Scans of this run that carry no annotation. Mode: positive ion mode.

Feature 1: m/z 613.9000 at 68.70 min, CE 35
(267.143 100)
(325.113 95)
(411.407 81)
(596.270 80)
(400.408 49)
(595.215 47)
(586.524 46)
(556.324 38)
(553.512 37)
(329.211 34)
(547.354 30)
(523.225 27)
(481.383 27)
(381.078 26)
(581.301 25)
(226.928 25)
(237.059 25)
(539.868 25)

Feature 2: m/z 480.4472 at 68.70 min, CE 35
(462.341 100)
(463.312 33)
(445.353 23)
(437.326 20)
(420.372 19)
(379.407 17)
(380.163 15)
(360.379 13)
(444.741 13)
(391.479 11)
(435.170 11)
(431.256 11)
(351.134 11)
(155.177 10)
(221.167 10)
(456.525 9)
(251.736 9)
(306.306 8)

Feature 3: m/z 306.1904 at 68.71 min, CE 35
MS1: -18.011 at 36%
(288.933 100)
(288.125 46)
(265.046 22)
(260.125 17)
(101.052 14)
(206.236 11)
(113.074 11)
(270.228 11)
(257.026 10)
(285.196 9)
(181.041 9)
(162.200 9)
(248.278 9)
(246.138 8)
(96.972 8)
(261.811 8)
(183.051 5)
(165.124 5)

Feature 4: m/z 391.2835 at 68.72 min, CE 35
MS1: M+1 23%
(149.043 100)
(149.924 37)
(374.401 33)
(167.996 19)
(375.328 16)
(280.112 15)
(267.218 13)
(166.968 11)
(278.873 10)
(343.340 8)
(349.417 8)
(365.447 5)
(119.078 5)
(304.073 5)
(143.920 4)
(357.351 4)
(350.966 4)
(277.200 4)

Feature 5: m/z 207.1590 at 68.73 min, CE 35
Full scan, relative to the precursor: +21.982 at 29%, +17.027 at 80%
(151.018 100)
(132.960 53)
(144.944 31)
(88.964 22)
(189.137 8)
(191.023 4)
(186.071 3)

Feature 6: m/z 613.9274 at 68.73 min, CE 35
(595.113 100)
(596.505 43)
(296.317 42)
(381.356 32)
(595.824 30)
(507.327 25)
(465.280 24)
(584.357 23)
(425.380 23)
(565.370 23)
(566.501 22)
(407.476 19)
(239.174 17)
(321.359 17)
(382.992 16)
(554.376 16)
(277.271 16)
(471.050 15)

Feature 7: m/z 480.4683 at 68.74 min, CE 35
(463.244 100)
(417.242 56)
(444.279 49)
(445.252 33)
(462.309 30)
(294.206 24)
(397.281 22)
(393.059 21)
(237.167 17)
(346.189 17)
(250.807 15)
(415.491 14)
(450.306 14)
(365.252 13)
(239.104 12)
(378.439 12)
(423.240 12)
(364.348 11)

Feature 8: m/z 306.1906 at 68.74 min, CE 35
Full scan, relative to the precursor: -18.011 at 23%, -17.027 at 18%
(288.289 100)
(289.142 88)
(270.895 26)
(113.020 25)
(264.955 22)
(270.292 21)
(260.306 16)
(297.019 16)
(100.986 15)
(262.290 14)
(235.202 12)
(168.987 10)
(264.271 9)
(107.903 8)
(291.019 8)
(250.240 7)
(241.130 7)
(278.317 7)

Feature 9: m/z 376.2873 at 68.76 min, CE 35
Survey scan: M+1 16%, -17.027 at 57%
(358.261 100)
(359.209 75)
(341.266 54)
(327.222 21)
(299.119 21)
(168.802 13)
(330.405 12)
(137.120 11)
(110.967 11)
(320.091 10)
(256.965 10)
(247.207 10)
(264.819 9)
(305.275 9)
(157.004 8)
(331.310 8)
(195.101 8)
(138.958 8)

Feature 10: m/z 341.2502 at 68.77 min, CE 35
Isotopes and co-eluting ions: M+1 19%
(323.224 100)
(305.356 4)
(247.295 4)
(245.100 3)

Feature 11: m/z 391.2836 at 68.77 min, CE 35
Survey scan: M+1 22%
(148.943 100)
(374.327 49)
(150.060 36)
(279.930 31)
(166.931 24)
(168.134 18)
(357.150 15)
(375.339 13)
(261.129 13)
(343.017 13)
(335.266 12)
(350.014 10)
(197.121 9)
(260.087 8)
(195.173 7)
(165.038 7)
(346.103 6)
(377.165 6)

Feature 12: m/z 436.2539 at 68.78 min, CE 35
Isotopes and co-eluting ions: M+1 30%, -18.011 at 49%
(418.379 100)
(400.754 43)
(123.119 27)
(333.890 21)
(391.386 20)
(305.280 16)
(390.334 16)
(382.131 14)
(364.983 13)
(426.816 13)
(401.426 12)
(419.353 11)
(320.008 10)
(263.071 10)
(157.037 9)
(362.173 9)
(209.104 9)
(125.032 8)

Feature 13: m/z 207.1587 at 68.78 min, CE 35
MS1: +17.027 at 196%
(151.082 100)
(133.027 52)
(145.099 35)
(88.942 20)
(189.182 11)
(191.000 4)
(149.046 4)
(165.179 3)

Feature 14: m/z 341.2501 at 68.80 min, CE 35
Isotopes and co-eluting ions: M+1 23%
(323.205 100)
(247.238 6)
(305.280 6)
(121.052 4)

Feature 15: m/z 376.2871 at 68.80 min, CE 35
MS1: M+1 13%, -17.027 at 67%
(358.222 100)
(359.301 62)
(341.199 21)
(169.083 17)
(153.081 16)
(211.199 13)
(163.885 10)
(332.392 10)
(240.955 10)
(313.234 9)
(284.972 8)
(231.031 8)
(283.202 8)
(192.971 8)
(288.312 8)
(335.256 7)
(274.732 7)
(140.988 6)

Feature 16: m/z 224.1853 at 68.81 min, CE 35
(182.855 100)
(207.038 66)
(208.124 27)
(206.155 9)
(200.764 7)
(209.955 5)

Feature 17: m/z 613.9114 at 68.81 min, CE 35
(595.327 100)
(251.236 57)
(495.914 51)
(255.073 43)
(309.203 39)
(509.474 38)
(553.353 36)
(467.131 33)
(567.345 33)
(299.050 23)
(409.242 23)
(284.194 22)
(351.292 21)
(323.310 21)
(428.283 21)
(375.283 20)
(535.472 20)
(401.158 19)

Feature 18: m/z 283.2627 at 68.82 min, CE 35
(265.212 100)
(135.061 31)
(95.000 26)
(108.968 22)
(267.173 18)
(122.959 18)
(169.054 16)
(223.252 13)
(163.096 11)
(137.047 10)
(81.080 10)
(150.862 9)
(177.117 8)
(155.010 8)
(97.052 8)
(242.031 7)
(209.199 7)
(225.173 7)

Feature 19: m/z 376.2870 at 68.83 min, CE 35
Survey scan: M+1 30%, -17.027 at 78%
(358.387 100)
(300.888 34)
(359.189 30)
(341.044 14)
(327.234 13)
(357.696 13)
(314.224 13)
(345.923 12)
(309.289 11)
(169.151 11)
(284.811 10)
(366.899 9)
(269.164 9)
(313.164 9)
(340.173 9)
(243.119 8)
(148.907 8)
(178.986 7)

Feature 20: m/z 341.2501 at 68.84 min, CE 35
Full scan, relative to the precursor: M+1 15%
(323.299 100)
(247.118 6)
(134.990 4)
(305.262 4)
(121.052 4)

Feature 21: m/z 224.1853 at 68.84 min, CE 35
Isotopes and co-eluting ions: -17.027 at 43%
(182.882 100)
(206.979 88)
(208.124 23)
(200.830 5)
(178.231 3)

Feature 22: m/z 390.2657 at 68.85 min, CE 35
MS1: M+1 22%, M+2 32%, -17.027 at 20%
(341.207 100)
(355.000 51)
(373.299 33)
(380.879 31)
(300.789 17)
(327.059 15)
(326.248 13)
(179.018 11)
(169.086 11)
(265.933 9)
(273.110 9)
(195.017 8)
(152.108 8)
(192.879 7)
(223.065 7)
(185.144 7)
(365.305 6)
(255.862 6)

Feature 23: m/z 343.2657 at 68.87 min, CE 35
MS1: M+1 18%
(325.230 100)
(307.245 5)

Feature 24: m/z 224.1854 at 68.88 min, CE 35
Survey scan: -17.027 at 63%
(182.845 100)
(207.150 72)
(208.002 16)
(200.776 5)

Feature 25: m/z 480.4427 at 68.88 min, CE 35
(462.285 100)
(392.829 31)
(431.222 26)
(444.162 19)
(445.260 19)
(364.270 17)
(434.900 16)
(433.353 16)
(287.107 15)
(463.289 14)
(418.491 12)
(293.255 12)
(337.839 11)
(466.321 11)
(182.970 10)
(391.252 10)
(169.022 10)
(212.998 9)

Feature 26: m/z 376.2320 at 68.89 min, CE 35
(358.307 100)
(340.719 26)
(359.344 18)
(233.092 10)
(314.360 10)
(217.997 8)
(272.863 8)
(212.022 7)
(327.175 7)
(291.262 6)
(241.077 6)
(112.899 5)
(336.093 5)
(287.353 5)
(373.164 4)
(323.265 4)
(243.977 4)
(122.919 4)

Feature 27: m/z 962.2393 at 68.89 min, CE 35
(944.406 100)
(540.456 95)
(572.243 56)
(521.334 32)

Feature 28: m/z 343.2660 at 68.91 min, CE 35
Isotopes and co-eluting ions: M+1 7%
(325.225 100)
(307.192 4)

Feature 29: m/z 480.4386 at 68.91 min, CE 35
(463.301 100)
(462.285 42)
(426.971 23)
(435.492 22)
(432.148 19)
(308.262 17)
(178.930 16)
(437.289 15)
(410.901 15)
(419.963 15)
(376.403 15)
(252.247 15)
(338.301 15)
(337.187 14)
(444.296 14)
(422.309 13)
(434.161 12)
(323.216 11)

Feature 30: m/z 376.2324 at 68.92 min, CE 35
(359.198 100)
(341.090 89)
(340.233 79)
(307.274 36)
(327.247 34)
(330.329 31)
(305.001 29)
(334.176 29)
(285.310 28)
(317.213 26)
(334.910 26)
(335.832 25)
(255.027 23)
(237.265 22)
(184.966 22)
(366.651 21)
(313.327 19)
(290.772 19)

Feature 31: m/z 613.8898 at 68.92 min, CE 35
(595.256 100)
(567.308 72)
(525.217 56)
(596.471 44)
(215.072 39)
(309.195 39)
(411.335 35)
(577.248 34)
(307.151 31)
(554.693 28)
(565.022 28)
(347.246 26)
(177.103 26)
(509.261 26)
(409.241 23)
(497.105 22)
(554.061 19)
(555.525 18)

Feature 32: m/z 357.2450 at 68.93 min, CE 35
(339.292 100)
(283.142 4)
(244.785 4)
(255.045 3)

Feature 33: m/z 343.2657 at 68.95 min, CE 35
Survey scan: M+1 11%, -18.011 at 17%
(325.172 100)
(307.225 4)

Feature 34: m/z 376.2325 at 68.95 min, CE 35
(358.236 100)
(359.034 47)
(340.681 35)
(327.047 34)
(335.033 23)
(255.087 23)
(299.214 23)
(341.348 22)
(334.377 17)
(225.149 16)
(152.898 16)
(336.067 12)
(211.144 11)
(273.220 10)
(315.003 10)
(330.310 10)
(198.985 9)
(348.701 9)

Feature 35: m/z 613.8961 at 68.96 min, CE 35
(595.511 100)
(250.888 45)
(507.226 35)
(197.102 34)
(554.539 34)
(553.548 33)
(526.390 32)
(534.933 31)
(556.737 30)
(509.741 29)
(533.466 24)
(181.053 24)
(539.439 24)
(351.127 23)
(596.572 23)
(423.337 22)
(582.514 20)
(395.260 20)

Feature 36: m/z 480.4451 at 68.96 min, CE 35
(463.367 100)
(462.430 94)
(377.405 21)
(444.929 20)
(435.279 15)
(239.231 15)
(423.502 13)
(393.327 13)
(428.946 13)
(201.250 11)
(415.177 11)
(418.099 10)
(391.219 9)
(376.130 9)
(164.867 8)
(280.984 8)
(413.386 8)
(282.312 8)

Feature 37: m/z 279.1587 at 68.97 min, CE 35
(204.976 100)
(261.177 95)
(234.990 62)
(149.022 51)
(221.091 34)
(193.028 30)
(207.068 25)
(263.145 17)
(209.031 16)
(243.147 13)
(237.206 11)
(94.898 9)
(236.261 9)
(195.036 9)
(219.226 9)
(112.919 7)
(166.946 6)
(146.898 6)

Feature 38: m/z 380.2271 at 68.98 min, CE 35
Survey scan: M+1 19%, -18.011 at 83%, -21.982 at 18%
(362.329 100)
(334.022 21)
(214.026 15)
(361.411 12)
(302.878 11)
(282.033 9)
(266.131 7)
(183.014 7)
(288.062 7)
(170.969 7)
(322.305 7)
(222.241 6)
(349.755 6)
(162.056 6)
(179.186 6)
(344.349 4)
(279.271 4)
(290.265 4)

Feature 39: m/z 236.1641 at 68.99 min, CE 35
(166.020 100)
(151.044 8)

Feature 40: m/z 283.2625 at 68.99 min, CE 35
(265.212 100)
(247.223 46)
(95.013 30)
(135.150 25)
(149.131 24)
(123.141 17)
(109.107 16)
(267.208 15)
(163.190 14)
(120.963 13)
(111.022 12)
(225.079 12)
(177.164 11)
(150.905 10)
(107.048 9)
(93.056 8)
(183.185 6)
(155.119 6)

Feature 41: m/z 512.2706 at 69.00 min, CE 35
(494.262 100)
(477.000 31)
(465.967 31)
(410.319 21)
(235.121 20)
(226.967 19)
(340.097 16)
(495.336 15)
(492.887 12)
(208.824 12)
(265.147 12)
(478.453 11)
(453.365 10)
(471.035 10)
(237.068 9)
(267.281 9)
(424.277 9)
(414.783 9)

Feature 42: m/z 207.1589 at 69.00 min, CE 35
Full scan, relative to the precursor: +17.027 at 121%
(151.116 100)
(132.970 56)
(145.017 33)
(88.915 23)
(189.161 14)
(165.107 3)

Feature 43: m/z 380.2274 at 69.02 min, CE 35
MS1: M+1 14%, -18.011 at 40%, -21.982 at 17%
(362.381 100)
(344.261 15)
(361.268 14)
(338.329 14)
(370.864 9)
(294.260 8)
(323.138 7)
(344.904 6)
(334.738 6)
(328.939 5)
(270.303 5)
(221.190 4)
(350.338 4)
(141.112 4)
(192.934 4)
(316.337 4)
(173.023 3)
(320.254 3)

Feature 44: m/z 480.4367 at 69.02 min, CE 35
(463.161 100)
(462.390 80)
(445.042 30)
(423.330 26)
(429.140 16)
(444.174 15)
(417.270 15)
(333.177 13)
(392.314 13)
(259.305 12)
(272.047 12)
(187.098 11)
(251.275 11)
(232.996 9)
(435.041 9)
(349.206 8)
(403.210 8)
(357.139 8)

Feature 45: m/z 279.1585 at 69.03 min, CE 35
(235.000 100)
(261.198 73)
(221.111 67)
(204.966 58)
(193.136 46)
(263.059 37)
(243.302 31)
(271.220 20)
(233.099 16)
(149.097 14)
(191.212 13)
(252.921 11)
(94.993 11)
(207.036 11)
(236.968 10)
(123.028 9)
(120.997 9)
(109.050 9)

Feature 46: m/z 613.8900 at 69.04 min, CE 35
(253.174 100)
(441.409 98)
(595.605 81)
(567.171 79)
(343.031 61)
(407.313 59)
(369.029 56)
(341.297 54)
(594.979 53)
(578.173 53)
(597.382 52)
(542.052 50)
(590.476 47)
(596.259 43)
(540.205 41)
(543.266 41)
(481.264 40)
(358.230 39)

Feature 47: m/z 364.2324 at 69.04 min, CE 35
(346.258 100)
(306.156 26)
(320.781 14)
(159.158 10)
(223.794 10)
(215.855 10)
(292.255 8)
(354.736 8)
(301.118 7)
(281.192 7)
(328.773 5)
(174.919 5)
(145.019 5)
(244.971 5)
(141.160 4)
(112.976 4)
(303.926 4)
(164.144 4)

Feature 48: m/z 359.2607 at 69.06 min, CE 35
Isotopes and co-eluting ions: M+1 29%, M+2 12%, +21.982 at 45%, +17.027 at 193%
(341.299 100)
(323.237 11)
(311.326 6)
(312.976 5)
(271.105 5)
(211.057 5)
(212.991 4)
(265.296 4)
(244.211 4)
(331.191 4)
(342.190 3)

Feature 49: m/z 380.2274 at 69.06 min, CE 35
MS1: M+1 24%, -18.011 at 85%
(362.190 100)
(362.815 51)
(343.015 28)
(235.110 13)
(329.900 11)
(302.065 9)
(361.144 8)
(210.173 8)
(349.319 7)
(144.979 7)
(226.108 6)
(360.384 6)
(283.303 6)
(162.175 6)
(284.290 6)
(239.187 5)
(292.022 5)
(306.669 5)

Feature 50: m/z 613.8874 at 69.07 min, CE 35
(596.421 100)
(595.453 49)
(469.793 46)
(407.302 40)
(351.072 33)
(267.117 32)
(554.327 30)
(395.472 29)
(439.424 28)
(353.129 28)
(295.298 26)
(280.223 25)
(423.134 25)
(441.213 25)
(428.442 24)
(552.527 24)
(309.371 23)
(560.534 22)

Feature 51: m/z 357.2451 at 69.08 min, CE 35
(339.267 100)
(321.364 7)
(245.118 5)
(269.124 4)
(263.226 4)
(311.090 4)
(315.677 4)

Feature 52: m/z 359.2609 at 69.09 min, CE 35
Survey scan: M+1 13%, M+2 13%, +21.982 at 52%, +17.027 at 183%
(341.245 100)
(251.267 9)
(265.033 7)
(313.109 6)
(323.118 5)
(331.154 5)
(193.051 5)
(328.160 4)
(271.231 4)
(263.281 4)
(245.083 4)
(240.994 3)

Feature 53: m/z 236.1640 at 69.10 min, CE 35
(166.008 100)
(151.019 9)

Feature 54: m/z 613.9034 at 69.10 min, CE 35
(594.921 100)
(595.875 77)
(469.472 56)
(365.314 50)
(596.701 41)
(464.953 31)
(497.259 29)
(456.328 28)
(483.229 27)
(421.260 26)
(353.361 25)
(537.375 25)
(507.663 25)
(485.084 24)
(555.378 24)
(305.306 23)
(396.285 22)
(568.606 21)

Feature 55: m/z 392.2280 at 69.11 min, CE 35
(148.939 100)
(374.363 70)
(149.939 39)
(278.992 37)
(166.920 37)
(280.046 25)
(375.360 14)
(376.296 11)
(269.008 8)
(343.197 8)
(251.937 6)
(145.036 6)
(331.952 6)
(275.182 6)
(334.920 5)
(377.405 5)
(204.240 5)
(123.040 5)

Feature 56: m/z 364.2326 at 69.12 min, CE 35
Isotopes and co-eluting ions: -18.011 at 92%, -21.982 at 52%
(346.289 100)
(354.662 18)
(335.913 16)
(327.885 13)
(263.075 10)
(278.296 10)
(182.152 10)
(349.967 9)
(208.155 8)
(221.898 8)
(332.849 7)
(242.035 7)
(347.368 7)
(232.143 7)
(276.218 6)
(157.115 6)
(322.213 6)
(264.042 6)

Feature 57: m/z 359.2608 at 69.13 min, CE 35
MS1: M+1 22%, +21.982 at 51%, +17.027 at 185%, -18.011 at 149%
(341.178 100)
(323.353 13)
(313.277 11)
(315.928 6)
(317.845 6)
(342.357 6)
(150.943 5)
(197.203 5)
(247.309 4)
(195.108 3)
(227.169 3)
(285.271 3)

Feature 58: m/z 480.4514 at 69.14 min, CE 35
(462.264 100)
(463.304 95)
(444.081 32)
(259.095 20)
(441.995 20)
(267.240 15)
(278.343 15)
(293.271 14)
(391.298 14)
(256.135 13)
(349.336 13)
(378.207 13)
(417.091 12)
(438.100 11)
(379.281 10)
(471.266 10)
(433.998 10)
(228.102 10)

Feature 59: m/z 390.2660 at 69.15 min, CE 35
(341.136 100)
(372.156 44)
(373.020 41)
(354.896 36)
(242.957 11)
(171.082 11)
(344.226 7)
(359.352 6)
(328.307 6)
(314.390 6)
(284.981 6)
(255.308 5)
(197.125 5)
(336.667 5)
(313.147 5)
(149.136 5)
(330.981 5)
(197.898 4)

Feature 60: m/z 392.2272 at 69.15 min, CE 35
(149.010 100)
(150.070 68)
(279.010 41)
(374.387 39)
(375.225 35)
(166.877 30)
(280.099 25)
(167.820 16)
(261.306 15)
(350.874 11)
(343.411 11)
(189.071 9)
(196.164 9)
(341.377 9)
(333.290 7)
(382.693 7)
(318.263 7)
(295.178 7)

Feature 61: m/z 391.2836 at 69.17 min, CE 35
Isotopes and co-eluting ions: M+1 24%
(148.971 100)
(150.074 66)
(374.168 44)
(279.951 33)
(375.065 24)
(167.010 18)
(261.264 17)
(278.787 16)
(167.959 15)
(259.176 11)
(357.091 10)
(356.229 8)
(343.346 8)
(346.249 7)
(362.351 7)
(225.255 6)
(255.029 5)
(223.008 5)

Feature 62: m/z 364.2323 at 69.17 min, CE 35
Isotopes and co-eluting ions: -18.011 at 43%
(346.220 100)
(328.930 63)
(306.191 35)
(347.174 29)
(332.058 29)
(276.270 26)
(301.040 18)
(206.041 16)
(126.845 16)
(115.144 14)
(168.966 14)
(266.318 12)
(123.154 12)
(155.037 9)
(286.911 8)
(192.072 8)
(258.244 8)
(333.266 7)

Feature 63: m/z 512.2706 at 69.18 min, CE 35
(494.507 100)
(480.539 36)
(444.896 26)
(250.299 19)
(495.337 18)
(412.127 17)
(448.410 17)
(354.344 16)
(407.399 16)
(466.110 14)
(266.044 14)
(253.010 13)
(476.083 12)
(393.225 11)
(400.386 10)
(211.169 10)
(432.061 10)
(235.208 9)

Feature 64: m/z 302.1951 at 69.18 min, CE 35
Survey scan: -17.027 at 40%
(285.164 100)
(266.918 22)
(271.250 14)
(96.943 12)
(166.990 12)
(261.081 8)
(226.808 8)
(253.019 8)
(249.171 7)
(179.094 7)
(197.041 6)
(95.006 6)
(169.032 4)
(137.161 4)
(255.968 4)
(231.041 4)
(288.323 3)
(260.319 3)

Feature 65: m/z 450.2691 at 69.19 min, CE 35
(432.271 100)
(419.156 51)
(414.815 31)
(431.433 25)
(262.109 23)
(179.169 19)
(433.059 18)
(338.399 17)
(168.940 16)
(401.098 16)
(296.161 15)
(335.008 15)
(237.201 15)
(392.350 14)
(321.113 14)
(343.141 13)
(217.088 13)
(375.147 13)

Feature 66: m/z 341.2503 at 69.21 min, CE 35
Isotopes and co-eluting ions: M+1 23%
(323.232 100)
(135.064 6)
(305.198 5)
(247.272 4)

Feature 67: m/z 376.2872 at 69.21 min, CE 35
(358.655 100)
(359.343 40)
(340.836 28)
(257.919 17)
(331.194 16)
(334.994 15)
(326.302 13)
(225.173 12)
(334.268 11)
(155.187 11)
(123.005 9)
(367.832 9)
(343.792 8)
(163.032 8)
(302.238 7)
(266.125 7)
(137.167 6)
(291.153 6)

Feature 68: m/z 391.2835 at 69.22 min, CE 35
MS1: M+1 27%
(149.004 100)
(374.250 37)
(167.069 32)
(150.046 30)
(375.158 28)
(168.009 17)
(279.927 15)
(278.937 12)
(328.969 12)
(356.929 10)
(334.178 10)
(298.902 8)
(123.082 8)
(260.179 7)
(170.797 7)
(343.258 6)
(156.932 6)
(345.783 6)

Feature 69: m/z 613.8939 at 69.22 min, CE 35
(596.474 100)
(525.422 94)
(451.127 74)
(381.305 72)
(440.049 64)
(453.215 64)
(595.431 63)
(575.865 53)
(411.250 52)
(297.206 51)
(569.536 49)
(325.271 48)
(291.244 48)
(567.268 44)
(553.328 38)
(544.212 38)
(243.160 36)
(265.140 36)

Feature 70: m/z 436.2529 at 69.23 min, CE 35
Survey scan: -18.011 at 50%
(419.181 100)
(418.389 45)
(423.509 14)
(378.229 11)
(417.297 11)
(390.936 10)
(330.696 9)
(135.101 8)
(191.101 8)
(409.831 8)
(137.017 8)
(232.971 5)
(253.171 5)
(379.142 4)
(383.295 4)
(227.019 4)
(306.154 4)
(416.484 4)

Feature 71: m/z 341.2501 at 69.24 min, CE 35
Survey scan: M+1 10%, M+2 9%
(323.315 100)
(305.264 4)
(149.131 3)
(121.077 3)

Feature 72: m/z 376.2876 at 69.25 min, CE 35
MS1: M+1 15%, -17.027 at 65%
(358.426 100)
(359.183 50)
(341.112 42)
(331.324 29)
(313.225 22)
(330.155 17)
(327.169 17)
(255.305 15)
(140.964 15)
(302.242 12)
(333.190 8)
(175.075 8)
(249.008 8)
(309.121 8)
(291.936 8)
(165.073 7)
(269.993 7)
(241.016 7)

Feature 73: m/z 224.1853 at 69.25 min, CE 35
(182.968 100)
(207.085 73)
(208.058 18)
(206.082 9)
(178.033 4)

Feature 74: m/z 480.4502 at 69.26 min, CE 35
(463.201 100)
(462.512 56)
(434.182 9)
(445.153 8)
(312.263 8)
(394.952 8)
(422.465 5)
(268.140 5)
(259.243 5)
(444.232 5)
(421.385 5)
(353.351 4)
(283.796 4)
(357.342 3)
(451.971 3)
(322.396 3)

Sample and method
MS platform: LTQ-FT (Thermo Fisher Scientific)
Sample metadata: blank or medium control
Dataset: LC-MS analysis of parsley
Accession: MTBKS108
